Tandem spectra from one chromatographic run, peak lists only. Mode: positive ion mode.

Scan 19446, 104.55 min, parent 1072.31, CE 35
1072.03 ... 53
1055.13 ... 100
1009.82 ... 90
854.62 ... 39
811.25 ... 33
419.64 ... 37

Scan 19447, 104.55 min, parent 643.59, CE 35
625.72 ... 52
612.24 ... 100
594.41 ... 8
584.57 ... 16
576.54 ... 17
450.26 ... 28
429.14 ... 25
408.47 ... 10
388.42 ... 17
279.20 ... 35
253.17 ... 45

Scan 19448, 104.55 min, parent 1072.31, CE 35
1057.03 ... 57
740.73 ... 61
700.78 ... 27
683.59 ... 100
332.90 ... 72
307.90 ... 31

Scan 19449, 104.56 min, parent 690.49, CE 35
673.30 ... 100
672.34 ... 97
671.57 ... 23
645.71 ... 21
640.75 ... 75
639.13 ... 14
619.62 ... 29
618.12 ... 45
605.31 ... 32
556.17 ... 31
549.38 ... 26
540.43 ... 65
539.06 ... 42
527.57 ... 54
492.25 ... 15
375.95 ... 28
327.65 ... 67
312.37 ... 39

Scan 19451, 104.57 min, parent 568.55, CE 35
551.52 ... 69
550.64 ... 100
537.36 ... 10
519.41 ... 4
452.39 ... 4
330.35 ... 6
313.29 ... 4

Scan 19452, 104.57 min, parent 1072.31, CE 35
1053.74 ... 84
978.51 ... 100
953.14 ... 26
901.94 ... 23
652.67 ... 36
510.62 ... 28

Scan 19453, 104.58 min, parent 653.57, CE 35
636.74 ... 26
623.38 ... 96
619.53 ... 41
613.34 ... 23
609.34 ... 48
605.54 ... 47
604.90 ... 88
597.61 ... 54
587.73 ... 66
577.26 ... 80
561.42 ... 39
516.59 ... 30
511.52 ... 31
492.60 ... 42
467.48 ... 52
431.32 ... 56
417.54 ... 46
390.35 ... 100
389.38 ... 28
383.46 ... 55
360.89 ... 25
350.68 ... 41
313.20 ... 25
304.36 ... 31
260.87 ... 22
257.34 ... 47
211.22 ... 41
201.11 ... 62

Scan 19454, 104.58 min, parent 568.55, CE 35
553.24 ... 4
552.58 ... 23
551.63 ... 57
550.69 ... 100
538.10 ... 5
523.10 ... 4
495.25 ... 3
378.06 ... 4
330.30 ... 8
294.24 ... 3
243.93 ... 3

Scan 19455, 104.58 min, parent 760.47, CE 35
743.30 ... 100
741.90 ... 20
711.47 ... 3
699.55 ... 5
683.14 ... 4
639.55 ... 3
637.13 ... 10
611.66 ... 7
595.48 ... 7
573.17 ... 3
425.25 ... 4
373.39 ... 5
309.14 ... 3
268.99 ... 3

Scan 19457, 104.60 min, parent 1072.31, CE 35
1071.93 ... 85
1029.36 ... 26
967.70 ... 100
955.44 ... 93
941.34 ... 58
852.93 ... 62
748.26 ... 15
612.40 ... 50
335.96 ... 20

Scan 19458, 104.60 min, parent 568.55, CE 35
553.19 ... 4
552.55 ... 37
551.75 ... 65
550.70 ... 100
537.96 ... 4
524.45 ... 3
520.53 ... 5
468.11 ... 11
438.37 ... 4
331.43 ... 8
330.55 ... 17
323.02 ... 3
314.27 ... 3

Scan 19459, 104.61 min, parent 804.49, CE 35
787.35 ... 100
785.73 ... 17
759.61 ... 10
755.37 ... 7
743.52 ... 7
726.36 ... 7
715.81 ... 4
700.37 ... 11
688.63 ... 7
683.47 ... 25
671.69 ... 3
618.26 ... 6
595.36 ... 6
594.48 ... 5
559.43 ... 21
462.73 ... 3
461.66 ... 8
443.07 ... 7
441.26 ... 4
417.10 ... 5
383.43 ... 4
373.33 ... 13
353.21 ... 9
339.46 ... 6
327.16 ... 14
313.43 ... 4
299.27 ... 15
243.18 ... 5

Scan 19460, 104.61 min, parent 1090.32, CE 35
1012.77 ... 78
992.93 ... 46
938.69 ... 15
867.80 ... 100
506.92 ... 19

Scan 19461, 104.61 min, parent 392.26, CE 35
375.03 ... 17
360.84 ... 19
343.15 ... 100
309.94 ... 14
307.18 ... 14
297.26 ... 9
289.02 ... 12
280.25 ... 23
279.48 ... 16
253.19 ... 23
239.45 ... 16
218.96 ... 4
211.26 ... 14
199.13 ... 5
177.94 ... 17
144.23 ... 24
123.21 ... 6

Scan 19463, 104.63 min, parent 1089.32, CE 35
1056.10 ... 19
1039.59 ... 55
909.79 ... 63
719.63 ... 64
432.03 ... 100
407.26 ... 41
402.80 ... 74
401.20 ... 64
377.69 ... 38
343.02 ... 53

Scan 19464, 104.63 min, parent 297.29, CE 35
279.19 ... 100
233.32 ... 63
209.39 ... 95
195.16 ... 69

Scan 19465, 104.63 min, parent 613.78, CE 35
596.34 ... 45
595.61 ... 44
583.06 ... 29
564.18 ... 100
525.71 ... 71
506.06 ... 59
329.51 ... 22
328.53 ... 42
266.91 ... 50
241.22 ... 28
190.37 ... 16

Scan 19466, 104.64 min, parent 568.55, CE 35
552.65 ... 11
551.72 ... 52
550.71 ... 100
509.44 ... 5
489.53 ... 3
474.59 ... 5
406.33 ... 5
332.33 ... 4
331.29 ... 3
330.20 ... 12
314.06 ... 7
298.48 ... 6
237.14 ... 6
176.06 ... 6

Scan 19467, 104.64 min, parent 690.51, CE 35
672.71 ... 90
671.02 ... 70
629.58 ... 61
623.86 ... 100
472.22 ... 30
204.83 ... 62

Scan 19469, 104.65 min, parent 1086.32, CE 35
1071.62 ... 75
1040.15 ... 44
1021.74 ... 92
989.81 ... 35
897.95 ... 24
841.33 ... 28
807.73 ... 22
740.00 ... 43
674.44 ... 14
616.61 ... 100
450.97 ... 33
405.41 ... 22
373.08 ... 38
351.42 ... 76
342.42 ... 55

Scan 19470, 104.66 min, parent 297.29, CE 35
280.26 ... 9
279.32 ... 100
269.13 ... 7
267.05 ... 3
261.23 ... 16
251.23 ... 10
250.14 ... 5
242.99 ... 9
213.16 ... 5
212.11 ... 25
211.29 ... 29
205.00 ... 16
185.24 ... 4
169.19 ... 7
121.32 ... 3
111.11 ... 20

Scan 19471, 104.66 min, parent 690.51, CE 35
690.76 ... 40
673.23 ... 55
672.55 ... 50
654.73 ... 89
651.35 ... 27
640.58 ... 100
631.67 ... 68
615.84 ... 60
613.60 ... 45
603.85 ... 97
601.68 ... 29
598.44 ... 21
583.09 ... 42
547.62 ... 29
523.65 ... 38
494.68 ... 19
434.58 ... 82
423.43 ... 61
407.38 ... 31
378.31 ... 25
331.17 ... 20
326.97 ... 45
273.02 ... 56
257.34 ... 36
243.52 ... 36

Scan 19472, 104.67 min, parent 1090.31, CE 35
1031.68 ... 31
828.47 ... 100

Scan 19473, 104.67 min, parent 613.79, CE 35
596.40 ... 49
595.47 ... 100
579.02 ... 31
567.66 ... 10
565.45 ... 7
563.52 ... 14
509.36 ... 18
505.39 ... 22
502.24 ... 7
495.21 ... 22
485.10 ... 9
450.83 ... 3
375.08 ... 15
345.14 ... 6
307.03 ... 5
300.05 ... 7
287.64 ... 14
281.08 ... 5

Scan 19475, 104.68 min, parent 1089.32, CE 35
1070.81 ... 14
1039.89 ... 33
1028.76 ... 23
983.78 ... 21
981.01 ... 37
960.32 ... 24
949.77 ... 20
926.53 ... 47
881.04 ... 34
778.23 ... 45
639.30 ... 67
503.06 ... 15
447.39 ... 48
438.57 ... 100
393.25 ... 23
380.10 ... 47
358.21 ... 22
324.95 ... 23

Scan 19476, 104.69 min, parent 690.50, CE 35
671.72 ... 54
641.64 ... 100
624.52 ... 21
623.61 ... 39
611.61 ... 8
602.51 ... 15
601.68 ... 47
573.91 ... 12
571.46 ... 14
450.42 ... 25
427.49 ... 25
327.30 ... 15
309.41 ... 13
207.28 ... 21

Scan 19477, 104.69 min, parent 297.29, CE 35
279.04 ... 100
197.03 ... 13
149.19 ... 12

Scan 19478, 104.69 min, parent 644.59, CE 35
627.44 ... 7
626.82 ... 67
595.46 ... 9
594.74 ... 24
559.29 ... 20
554.98 ... 22
544.48 ... 13
523.28 ... 32
507.01 ... 26
493.89 ... 43
459.34 ... 100
455.12 ... 24
451.39 ... 18
383.47 ... 15
373.02 ... 18
371.04 ... 71
369.13 ... 6
359.03 ... 35
357.07 ... 62
335.45 ... 31
314.98 ... 13
307.84 ... 15
273.48 ... 57
267.11 ... 39
256.22 ... 15
233.05 ... 27
229.05 ... 16
207.37 ... 23

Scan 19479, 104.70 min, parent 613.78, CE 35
595.99 ... 100
581.82 ... 10
569.26 ... 12
568.41 ... 10
567.28 ... 8
566.63 ... 7
563.83 ... 3
546.72 ... 6
525.43 ... 6
514.75 ... 3
509.76 ... 6
471.51 ... 6
469.16 ... 14
461.07 ... 4
455.22 ... 10
446.16 ... 10
404.62 ... 6
393.17 ... 8
383.15 ... 8
377.50 ... 6
368.14 ... 10
359.06 ... 9
348.51 ... 4
305.86 ... 5
290.90 ... 10
270.16 ... 11
269.07 ... 7
227.00 ... 8

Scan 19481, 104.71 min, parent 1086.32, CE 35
1086.38 ... 52
943.75 ... 100
725.88 ... 46
711.51 ... 56
669.29 ... 33
523.94 ... 97
491.59 ... 86

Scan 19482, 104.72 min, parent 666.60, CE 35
649.51 ... 83
618.29 ... 67
518.21 ... 38
433.44 ... 62
427.46 ... 100

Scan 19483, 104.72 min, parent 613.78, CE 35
597.39 ... 23
595.87 ... 55
581.81 ... 97
577.73 ... 86
567.50 ... 100
560.31 ... 73
546.45 ... 98
543.07 ... 64
538.32 ... 35
522.13 ... 17
509.10 ... 81
490.40 ... 100
481.50 ... 84
405.28 ... 26
374.77 ... 49
367.62 ... 13
363.45 ... 20
361.10 ... 29
353.25 ... 60
346.10 ... 65
327.05 ... 39

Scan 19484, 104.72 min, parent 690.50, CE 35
672.28 ... 47
641.42 ... 100
623.39 ... 95
571.10 ... 26
544.82 ... 43
543.49 ... 22
504.31 ... 49
490.52 ... 37
470.72 ... 33
465.51 ... 36
416.55 ... 46
325.24 ... 28

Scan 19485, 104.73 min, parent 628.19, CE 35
611.78 ... 5
611.15 ... 100
609.31 ... 35
596.95 ... 33
596.03 ... 19
594.84 ... 5
579.53 ... 26
578.35 ... 4
567.24 ... 11
564.56 ... 4
553.42 ... 6
532.24 ... 6
522.91 ... 9
515.35 ... 4
504.57 ... 5
503.97 ... 9
487.50 ... 10
428.58 ... 8
370.86 ... 31
355.07 ... 16
353.35 ... 5
337.33 ... 7
330.59 ... 6
275.17 ... 6
269.17 ... 5
267.24 ... 7
251.39 ... 7
181.23 ... 7

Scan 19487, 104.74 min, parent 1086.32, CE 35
1038.87 ... 27
991.86 ... 100
370.94 ... 18
340.88 ... 41

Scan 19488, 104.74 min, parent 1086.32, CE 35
1086.46 ... 11
1068.85 ... 100
941.26 ... 15
446.15 ... 15
444.32 ... 63
400.97 ... 36
341.71 ... 36

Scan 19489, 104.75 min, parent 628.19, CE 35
611.27 ... 100
592.53 ... 57
583.15 ... 16
581.58 ... 15
578.18 ... 19
564.49 ... 15
561.74 ... 18
560.45 ... 13
445.01 ... 44
438.43 ... 25
419.64 ... 9
396.56 ... 16
386.34 ... 28
385.19 ... 5
371.02 ... 31
359.13 ... 21
355.14 ... 16
354.19 ... 14
341.23 ... 42
318.45 ... 8
297.55 ... 9
287.32 ... 6
265.29 ... 10
243.14 ... 15
239.06 ... 19
223.35 ... 15
221.13 ... 6
215.16 ... 9

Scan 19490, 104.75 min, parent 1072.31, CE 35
887.09 ... 51
743.64 ... 100
733.59 ... 19
625.41 ... 47
571.51 ... 57

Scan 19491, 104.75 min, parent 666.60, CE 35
649.48 ... 100
631.70 ... 5
621.19 ... 30
618.48 ... 12
600.61 ... 24
596.98 ... 20
573.08 ... 63
569.41 ... 21
551.33 ... 16
523.21 ... 26
477.05 ... 10
449.38 ... 69
421.22 ... 31
388.89 ... 27
378.92 ... 46
375.54 ... 20

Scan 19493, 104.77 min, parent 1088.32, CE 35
1005.45 ... 10
756.81 ... 100
467.43 ... 54
428.87 ... 18
356.26 ... 29
327.13 ... 60

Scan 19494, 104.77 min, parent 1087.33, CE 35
1055.29 ... 73
1043.02 ... 59
1010.03 ... 18
947.00 ... 24
891.74 ... 52
534.05 ... 53
503.93 ... 100
435.43 ... 23
372.13 ... 91
342.10 ... 55

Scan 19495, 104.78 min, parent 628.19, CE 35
611.83 ... 8
611.18 ... 100
609.37 ... 10
595.86 ... 12
592.66 ... 19
583.70 ... 7
577.44 ... 7
564.61 ... 16
536.37 ... 8
530.53 ... 9
517.48 ... 21
507.52 ... 38
476.31 ... 8
469.22 ... 8
455.53 ... 6
417.14 ... 4
415.01 ... 9
414.28 ... 10
370.92 ... 21
355.02 ... 12
339.83 ... 7
314.03 ... 10
243.11 ... 11
206.94 ... 16

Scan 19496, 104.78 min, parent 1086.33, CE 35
1086.19 ... 74
754.14 ... 100
503.52 ... 91
469.68 ... 68
429.09 ... 83
341.33 ... 32

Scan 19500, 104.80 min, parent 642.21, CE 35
625.26 ... 10
611.07 ... 10
610.36 ... 11
577.41 ... 6
567.21 ... 4
550.47 ... 4
548.92 ... 15
507.67 ... 7
506.96 ... 7
499.50 ... 4
457.82 ... 7
445.05 ... 32
429.11 ... 31
414.24 ... 9
391.62 ... 17
371.06 ... 100
355.65 ... 4
355.04 ... 28
341.16 ... 26
332.64 ... 4
297.35 ... 8
296.68 ... 19
281.32 ... 4
267.05 ... 26
229.09 ... 4

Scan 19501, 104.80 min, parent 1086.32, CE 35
1069.47 ... 85
1043.73 ... 43
1020.93 ... 57
950.68 ... 66
918.77 ... 100
842.29 ... 18
471.08 ... 81
446.06 ... 23
429.07 ... 80
340.82 ... 20

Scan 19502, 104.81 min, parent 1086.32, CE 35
1067.94 ... 100
1021.81 ... 77
1020.41 ... 33
1018.86 ... 91
997.83 ... 15
963.85 ... 62
896.27 ... 53
502.69 ... 17
429.25 ... 46
355.20 ... 14

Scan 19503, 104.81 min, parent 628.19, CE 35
612.39 ... 15
611.34 ... 100
610.51 ... 8
593.94 ... 14
580.39 ... 5
579.50 ... 4
561.78 ... 15
539.23 ... 7
519.60 ... 4
517.70 ... 5
508.29 ... 10
506.97 ... 13
501.70 ... 11
478.64 ... 8
477.04 ... 15
451.37 ... 12
417.00 ... 21
382.50 ... 10
377.50 ... 7
361.04 ... 10
355.10 ... 23
348.98 ... 8
323.63 ... 4
298.33 ... 9
296.15 ... 10
287.21 ... 8
269.14 ... 7
189.27 ... 7

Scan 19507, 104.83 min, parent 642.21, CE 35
625.53 ... 9
624.26 ... 5
611.35 ... 17
610.67 ... 12
606.64 ... 4
593.05 ... 22
592.21 ... 16
574.51 ... 13
539.17 ... 7
533.83 ... 13
506.89 ... 6
503.24 ... 8
490.68 ... 6
469.58 ... 5
445.10 ... 37
429.10 ... 22
388.76 ... 8
371.08 ... 100
355.12 ... 53
341.18 ... 10
339.29 ... 7
313.14 ... 6
281.09 ... 10
266.94 ... 21
264.97 ... 5
240.74 ... 4
234.95 ... 6
222.92 ... 7

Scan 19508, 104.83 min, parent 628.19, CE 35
612.34 ... 18
611.38 ... 100
610.78 ... 47
601.32 ... 6
596.80 ... 6
595.42 ... 8
593.77 ... 14
592.12 ... 6
582.97 ... 8
579.16 ... 7
561.86 ... 14
528.43 ... 10
516.22 ... 6
498.71 ... 12
491.24 ... 6
489.69 ... 6
445.66 ... 13
394.42 ... 6
389.59 ... 10
383.82 ... 7
372.05 ... 9
370.75 ... 10
307.08 ... 9
297.14 ... 7
293.20 ... 6
271.16 ... 14
243.23 ... 6
232.81 ... 8

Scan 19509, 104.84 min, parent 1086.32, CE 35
924.96 ... 100

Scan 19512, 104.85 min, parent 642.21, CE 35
624.61 ... 4
622.56 ... 5
592.58 ... 6
507.34 ... 8
444.85 ... 36
432.95 ... 6
428.91 ... 17
371.01 ... 100
355.07 ... 30
267.01 ... 13
222.88 ... 9
208.89 ... 3
206.99 ... 12
191.06 ... 4

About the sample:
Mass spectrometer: LTQ-FT (Thermo Fisher Scientific)
Run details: blank or medium control
Dataset: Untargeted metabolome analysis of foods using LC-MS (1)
